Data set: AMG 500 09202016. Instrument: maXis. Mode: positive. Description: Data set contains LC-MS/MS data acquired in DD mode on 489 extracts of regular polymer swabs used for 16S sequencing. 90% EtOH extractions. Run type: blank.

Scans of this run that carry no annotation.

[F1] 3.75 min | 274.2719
above 50% of base peak: 274.2704 | 4-15%: 88.0741 102.0899 213.8775 256.2637 | below 4%: 141.0681 230.1560 256.7479

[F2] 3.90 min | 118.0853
above 50% of base peak: 118.0864 | 15-50%: 76.9309 | 4-15%: 94.9403

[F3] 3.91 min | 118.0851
above 50% of base peak: 118.0836 | 4-15%: 75.9562 94.9404 101.8948 112.9502

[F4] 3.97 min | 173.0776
above 50% of base peak: 173.0757 | 15-50%: 150.0181 155.9730 | 4-15%: 84.9358 130.0628 148.9895 149.9392 149.9633 167.9724

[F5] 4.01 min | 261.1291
above 50% of base peak: 261.1279 | 15-50%: 190.9578 | 4-15%: 111.9641 168.0806 259.2505

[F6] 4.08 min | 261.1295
above 50% of base peak: 261.1264 | 4-15%: 81.0689 108.9585 112.0466 168.1764 193.9037 218.2121 220.8170 243.1987 251.8026 257.9486

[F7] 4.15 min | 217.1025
above 50% of base peak: 217.1012 | 4-15%: 133.9303 174.9489 210.8246

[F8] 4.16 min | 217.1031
above 50% of base peak: 217.1020 | 4-15%: 86.0565 133.9207 192.9086 212.9542

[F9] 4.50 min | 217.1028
above 50% of base peak: 217.1040 | 15-50%: 210.9226 | 4-15%: 139.8840 155.0755 198.1882 215.0830

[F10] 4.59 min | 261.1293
above 50% of base peak: 261.1312 | 15-50%: 100.1146 107.0673 211.9174 | 4-15%: 76.0200 144.0806 158.8949 174.1032 236.8844 259.1136

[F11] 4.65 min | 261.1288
above 50% of base peak: 261.1294 | 4-15%: 116.9508 143.0833 166.9101 259.1118

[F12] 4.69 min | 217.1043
above 50% of base peak: 217.1032 | 4-15%: 116.9716 133.9279 211.9168
